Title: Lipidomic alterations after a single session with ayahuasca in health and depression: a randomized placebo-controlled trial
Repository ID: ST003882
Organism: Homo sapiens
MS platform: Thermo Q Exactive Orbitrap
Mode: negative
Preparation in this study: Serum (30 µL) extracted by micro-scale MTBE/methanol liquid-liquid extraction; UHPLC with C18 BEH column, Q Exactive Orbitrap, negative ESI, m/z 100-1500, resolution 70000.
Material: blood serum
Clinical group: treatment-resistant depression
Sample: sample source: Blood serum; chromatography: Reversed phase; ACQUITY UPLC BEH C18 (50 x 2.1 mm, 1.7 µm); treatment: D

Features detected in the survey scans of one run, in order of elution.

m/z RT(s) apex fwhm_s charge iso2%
167.0714 298 6.0e4 21 - -
355.0106 299 8.3e4 26 - -
139.0071 299 8.2e4 55 - -
410.1625 299 6.9e4 13 - -
320.9969 299 6.3e4 16 - -
597.2178 299 6.2e4 12 - -
230.9345 299 5.7e4 8 - -
165.0408 300 8.8e4 106 - -
229.1079 300 7.0e4 14 - -
127.9965 300 6.9e4 37 - -
227.0923 301 7.4e4 8 - -
156.9515 301 7.3e4 16 - -
361.1869 301 7.1e4 49 - -
369.3008 301 6.9e4 15 - -
116.9286 301 6.7e4 12 - -
122.0248 301 6.6e4 12 - -
471.2620 301 6.5e4 10 - -
298.1563 301 5.7e4 15 - -
381.0322 301 5.6e4 16 - -
817.5795 301 1.5e5 42 - -
147.9701 301 6.1e4 4 - -
139.0764 301 6.0e4 7 - -
216.9162 302 1.2e5 25 - -
357.1919 302 8.4e4 35 - -
435.8613 302 6.0e4 4 - -
226.1451 302 6.0e4 5 - -
224.0232 303 1.0e5 38 - -
391.3157 303 6.7e4 20 - -
327.2539 303 6.7e4 7 - -
257.2123 303 6.1e4 13 - -
146.9600 304 1.4e5 37 - -
465.2796 304 7.0e4 3 - -
376.8917 304 5.7e4 5 - -
141.0113 304 2.5e5 13 - -
216.9882 304 1.3e5 7 - -
171.0663 304 9.1e4 136 - -
301.1292 304 7.9e4 10 - -
508.8127 304 6.8e4 25 - -
141.0243 305 1.1e5 15 - -
253.1445 305 8.1e4 13 - -
230.0281 305 7.9e4 140 - -
375.2026 305 6.0e4 8 - -
453.2893 306 8.3e4 5 - -
424.8563 306 8.0e4 12 - -
286.9508 306 6.3e4 13 - -
280.2364 307 1.0e5 99 - -
173.0455 307 8.9e4 21 - -
183.0330 307 7.7e4 20 - -
255.1239 307 7.7e4 38 - -
234.9288 307 7.3e4 10 - -
229.0445 307 6.9e4 76 - -
213.1135 307 5.8e4 5 - -
175.0975 307 8.0e4 13 - -
465.3346 307 7.5e4 4 - -
136.9359 307 7.4e4 7 - -
371.1706 307 6.8e4 33 - -
188.9718 307 6.8e4 24 - -
229.1079 307 6.6e4 12 - -
223.0277 307 6.1e4 11 - -
445.2434 308 7.6e4 11 - -
147.9703 308 7.3e4 4 - -
194.9400 308 6.6e4 14 - -
186.1580 308 6.2e4 9 - -
163.0764 308 5.8e4 13 - -
294.1792 308 5.8e4 4 - -
382.0126 309 1.4e5 35 - -
141.0625 309 1.3e5 10 - -
217.0900 309 1.1e5 10 - -
217.0200 309 7.0e4 7 - -
375.1660 309 6.0e4 9 - -
217.0132 310 2.7e5 30 - -
215.1653 310 7.4e4 26 - -
275.0263 310 7.3e4 21 - -
189.0073 310 6.5e4 17 - -
242.2207 311 2.6e5 98 - -
237.9505 311 9.2e4 45 - -
413.2204 311 6.8e4 10 - -
616.3261 311 6.2e4 7 - -
314.8734 311 6.0e4 7 - -
333.1553 312 7.2e4 11 - -
572.8048 312 7.2e4 15 - -
356.9766 312 6.9e4 3 - -
187.1339 312 8.3e4 48 - -
347.1711 312 8.2e4 7 - -
390.2948 312 7.3e4 10 - -
259.1552 312 7.1e4 36 - -
293.9453 312 6.0e4 5 - -
201.0159 312 5.6e4 16 - -
351.2207 313 1.4e5 72 - -
287.0443 314 7.0e4 10 - -
313.2383 314 6.7e4 21 - -
193.0869 314 6.0e4 10 - -
378.9849 315 8.9e4 62 - -
113.0245 315 6.5e4 30 - -
298.2468 315 6.1e4 7 - -
214.1894 315 6.0e4 17 - -
568.9485 315 5.9e4 4 - -
403.1973 315 5.9e4 7 - -
209.0043 315 9.0e4 69 - -
490.8728 315 8.4e4 6 - -
142.9097 315 7.2e4 41 - -
197.9631 316 2.0e5 155 - -
435.8606 316 7.4e4 18 - -
327.2541 316 7.0e4 18 - -
405.2133 316 5.8e4 12 - -
534.8206 316 5.7e4 12 - -
194.9280 317 8.5e4 22 - -
572.8045 317 7.5e4 6 - -
211.9316 317 7.2e4 11 - -
157.0355 317 6.8e4 26 - -
139.0230 318 1.1e5 7 - -
483.2631 318 8.2e4 39 - -
161.0455 318 7.6e4 28 - -
231.9434 318 6.2e4 35 - -
389.2181 318 5.7e4 4 - -
391.3062 318 9.2e4 7 - -
431.2286 318 9.2e4 27 - -
167.0713 318 8.6e4 24 - -
255.1237 318 7.9e4 8 - -
173.0455 318 6.8e4 14 - -
186.1580 318 5.9e4 5 - -
146.9601 319 1.4e5 38 - -
216.9191 319 1.2e5 29 - -
140.9734 319 1.1e5 21 - -
453.2896 319 8.4e4 11 - -
294.1793 319 7.8e4 4 - -
332.8839 319 5.8e4 10 - -
141.0111 320 2.5e5 14 - -
343.0369 320 9.2e4 22 - -
412.9504 320 8.0e4 26 - -
172.1060 320 7.9e4 19 - -
375.1661 320 7.6e4 27 - -
301.0777 320 7.2e4 12 - -
406.9362 321 6.6e4 5 - -
229.0447 321 6.1e4 10 - -
141.0245 321 1.2e5 22 - -
219.9991 321 8.2e4 41 - -
389.1817 321 7.1e4 4 - -
256.9581 321 6.6e4 13 - -
303.1450 322 8.4e4 16 - -
331.1765 322 6.5e4 27 - -
213.1135 323 8.4e4 28 - -
253.1445 323 6.9e4 12 - -
282.9482 323 6.1e4 6 - -
169.0170 324 6.6e4 7 - -
141.0117 324 2.5e5 13 - -
189.0074 324 7.4e4 55 - -
131.0614 324 6.8e4 17 - -
147.9700 324 6.2e4 10 - -
175.0975 325 6.8e4 11 - -
188.9717 326 7.2e4 10 - -
129.0194 326 7.2e4 7 - -
494.8276 326 7.1e4 18 - -
189.9795 326 7.0e4 32 - -
197.0204 326 6.7e4 8 - -
298.2467 326 6.1e4 6 - -
375.2750 327 1.1e5 7 - -
149.0607 327 8.3e4 101 - -
139.0765 327 7.2e4 19 - -
365.2464 327 2.1e5 5 - -
418.9130 327 9.2e4 44 - -
227.0926 327 6.8e4 10 - -
131.0349 327 6.7e4 7 - -
293.9452 327 6.6e4 14 - -
156.9515 327 6.1e4 8 - -
445.2432 327 5.8e4 7 - -
245.1030 327 5.7e4 7 - -
141.0225 328 2.5e5 49 - -
141.0630 328 1.1e5 18 - -
217.0907 328 1.0e5 8 - -
457.9984 328 9.1e4 11 - -
186.1579 328 6.5e4 11 - -
149.0095 328 6.2e4 12 - -
471.2626 328 5.8e4 6 - -
139.0070 329 9.4e4 35 - -
387.2025 329 9.1e4 57 - -
572.8050 329 6.5e4 7 - -
146.9740 329 6.1e4 15 - -
275.0263 329 1.0e5 27 - -
217.1081 329 8.6e4 87 - -
116.0799 329 7.2e4 12 - -
231.0873 329 5.6e4 15 - -
173.0456 330 9.5e4 5 - -
410.1623 330 9.3e4 10 - -
290.9059 330 6.8e4 4 - -
391.3156 331 9.5e4 22 - -
127.0764 332 9.2e4 131 - -
116.9285 332 6.9e4 9 - -
301.1294 332 7.0e4 4 - -
256.9580 332 6.6e4 17 - -
356.9770 334 7.3e4 24 - -
459.2605 334 7.1e4 7 - -
165.0556 334 5.7e4 6 - -
216.9159 335 1.0e5 21 - -
407.2650 335 9.8e4 19 - -
175.0976 335 6.6e4 4 - -
130.0954 335 5.9e4 7 - -
183.0330 335 5.9e4 10 - -
216.9944 335 2.7e5 46 - -
145.0870 335 9.5e4 82 - -
369.3012 335 8.7e4 34 - -
243.1601 335 8.3e4 46 - -
508.8123 335 7.7e4 9 - -
303.1450 335 7.4e4 4 - -
111.0200 335 7.3e4 62 - -
169.0170 335 7.1e4 11 - -
347.1711 335 6.6e4 5 - -
194.9281 336 9.2e4 20 - -
123.0564 336 6.7e4 32 - -
259.1187 337 8.4e4 44 - -
214.1894 337 7.8e4 7 - -
469.3110 337 7.8e4 21 - -
347.8782 337 7.7e4 16 - -
301.1657 337 7.4e4 12 - -
415.1975 337 6.9e4 7 - -
245.1030 337 6.5e4 21 - -
492.2468 338 6.4e4 21 - -
255.9606 338 9.4e4 63 - -
183.0046 338 7.9e4 16 - -
140.9735 339 9.7e4 7 - -
403.1967 339 8.9e4 11 - -
136.8631 339 7.6e4 19 - -
524.9827 339 6.6e4 4 - -
197.1183 339 6.2e4 5 - -
286.9509 339 6.0e4 8 - -
257.2396 340 8.4e4 60 - -
428.9150 340 7.3e4 31 - -
156.9515 340 6.5e4 4 - -
457.9983 341 8.9e4 75 - -
290.9060 341 7.4e4 27 - -
167.0713 341 6.1e4 7 - -
445.2433 341 6.0e4 7 - -
343.1761 341 6.9e4 44 - -
327.2539 341 6.2e4 5 - -
118.0411 342 1.1e5 99 - -
157.9941 342 7.3e4 33 - -
215.1652 342 7.1e4 36 - -
543.2295 342 5.9e4 11 - -
318.0366 343 1.1e5 9 - -
483.2631 343 1.0e5 5 - -
165.0408 343 9.3e4 9 - -
406.9363 343 7.2e4 27 - -
345.1918 343 5.8e4 6 - -
217.0877 343 1.3e5 57 - -
216.9888 343 1.3e5 12 - -
336.9519 343 1.1e5 43 - -
376.8915 343 6.9e4 3 - -
185.0278 343 6.5e4 12 - -
122.0248 343 6.4e4 20 - -
189.9796 343 6.1e4 7 - -
129.0194 344 7.8e4 56 - -
301.0776 344 6.9e4 4 - -
329.1606 345 8.7e4 83 - -
319.0338 345 7.7e4 16 - -
550.8402 345 7.3e4 12 - -
300.2627 345 6.9e4 4 - -
316.9247 345 6.7e4 18 - -
146.9599 346 1.3e5 18 - -
216.9182 346 1.3e5 24 - -
270.2522 346 1.2e5 37 - -
146.9611 346 1.1e5 6 - -
234.9286 346 9.7e4 32 - -
219.9991 346 8.1e4 66 - -
163.0765 346 7.9e4 35 - -
490.8725 346 7.1e4 13 - -
294.1794 346 6.6e4 6 - -
167.9280 346 6.3e4 6 - -
193.0870 346 6.0e4 5 - -
131.0614 346 6.2e4 6 - -
568.9474 346 6.0e4 18 - -
451.8755 347 7.6e4 8 - -
479.3231 348 7.0e4 7 - -
465.2797 349 9.6e4 26 - -
357.1920 349 7.9e4 35 - -
378.9851 349 6.9e4 9 - -
403.2336 349 6.2e4 8 - -
206.9804 349 6.0e4 4 - -
517.0031 350 6.4e4 11 - -
231.0874 350 6.4e4 9 - -
298.2469 350 6.1e4 7 - -
141.0117 351 2.2e5 12 - -
146.9598 351 1.3e5 5 - -
140.9731 351 9.9e4 7 - -
149.0095 351 7.3e4 17 - -
375.1662 351 6.2e4 8 - -
271.1914 351 6.0e4 8 - -
217.0175 352 1.2e5 7 - -
221.9994 352 1.0e5 36 - -
251.1482 352 6.5e4 7 - -
290.1691 352 6.4e4 13 - -
193.0870 352 8.4e4 10 - -
331.1764 352 7.9e4 23 - -
412.9505 352 7.7e4 75 - -
249.1497 352 6.8e4 25 - -
188.9718 352 6.7e4 16 - -
572.8047 352 6.4e4 13 - -
141.0627 353 1.1e5 14 - -
470.2606 353 1.0e5 57 - -
356.9769 353 8.6e4 27 - -
283.1915 353 7.9e4 81 - -
389.1818 353 7.5e4 55 - -
139.0070 353 6.9e4 11 - -
361.1868 353 6.3e4 10 - -
315.1809 353 6.2e4 28 - -
255.1238 354 7.5e4 20 - -
157.0355 354 7.1e4 18 - -
413.2210 354 6.8e4 24 - -
371.1706 354 6.7e4 26 - -
173.0454 354 5.8e4 8 - -
313.2387 354 5.7e4 6 - -
225.1135 355 6.6e4 5 - -
169.9360 355 6.1e4 6 - -
286.9508 355 7.2e4 15 - -
217.0134 356 2.8e5 15 - -
492.2463 356 7.3e4 21 - -
513.3038 356 6.6e4 15 - -
167.9280 356 6.1e4 5 - -
375.2935 357 9.6e4 68 - -
257.2124 357 5.6e4 9 - -
146.9598 357 1.3e5 31 - -
387.2026 357 8.9e4 17 - -
113.0245 357 7.5e4 21 - -
327.2541 357 6.0e4 8 - -
141.0112 358 2.4e5 12 - -
465.3516 358 7.2e4 13 - -
490.8731 358 7.0e4 5 - -
146.9184 358 7.0e4 202 - -
206.9803 358 6.1e4 10 - -
301.1657 359 9.9e4 16 - -
358.9484 359 9.6e4 4 - -
415.2336 359 8.1e4 40 - -
343.1760 359 7.5e4 9 - -
253.1444 359 7.4e4 31 - -
213.1134 359 7.2e4 22 - -
251.1481 359 6.5e4 8 - -
141.0089 360 9.7e4 11 - -
223.0279 360 7.1e4 8 - -
300.2627 360 6.5e4 18 - -
301.0020 360 6.2e4 7 - -
475.2547 360 6.0e4 5 - -
435.8609 360 5.9e4 8 - -
141.0615 360 1.2e5 10 - -
172.1060 360 8.6e4 38 - -
147.0134 360 7.5e4 289 - -
261.1343 360 6.0e4 7 - -
217.0883 361 1.4e5 9 - -
169.0169 361 7.7e4 24 - -
165.0408 361 7.4e4 14 - -
218.9633 361 6.4e4 32 - -
217.0137 362 2.9e5 10 - -
369.3010 362 8.0e4 13 - -
237.9506 362 7.5e4 50 - -
211.9314 362 7.3e4 28 - -
316.9248 363 6.9e4 15 - -
173.0455 363 5.9e4 4 - -
361.0118 363 1.0e5 35 - -
136.0166 363 7.1e4 9 - -
406.9362 363 6.8e4 18 - -
332.8837 363 6.5e4 16 - -
140.9736 364 1.2e5 7 - -
391.3160 364 7.9e4 27 - -
298.1564 364 7.0e4 35 - -
165.0192 364 6.0e4 11 - -
327.1451 364 6.0e4 7 - -
418.9129 365 7.3e4 29 - -
157.0355 365 7.0e4 8 - -
286.9508 365 6.8e4 20 - -
122.0329 366 9.7e4 69 - -
136.8631 366 8.8e4 15 - -
175.0975 366 7.9e4 32 - -
333.1555 366 6.3e4 15 - -
423.3843 366 1.0e5 51 - -
229.1443 366 8.8e4 54 - -
619.3005 366 8.5e4 26 - -
149.0094 366 7.1e4 15 - -
189.9796 366 6.2e4 12 - -
347.8782 367 9.9e4 16 - -
223.0281 367 7.0e4 12 - -
243.1963 367 6.5e4 6 - -
140.9718 368 1.2e5 71 - -
217.0854 368 6.9e4 4 - -
255.1239 368 8.2e4 7 - -
568.9478 368 7.7e4 11 - -
251.1482 368 7.5e4 13 - -
838.5607 368 6.9e4 18 - -
231.9433 368 6.1e4 7 - -
845.6103 368 5.7e4 11 - -
141.0225 369 2.4e5 26 - -
216.9185 369 1.4e5 13 - -
259.1188 369 8.2e4 24 - -
569.2222 369 7.9e4 10 - -
216.9852 369 6.9e4 7 - -
183.1390 369 6.1e4 5 - -
343.1761 370 7.5e4 44 - -
375.1660 370 7.2e4 15 - -
243.1601 371 9.7e4 34 - -
283.1916 371 7.8e4 19 - -
391.3055 371 6.8e4 22 - -
169.9360 371 6.6e4 7 - -
341.1964 371 6.3e4 15 - -
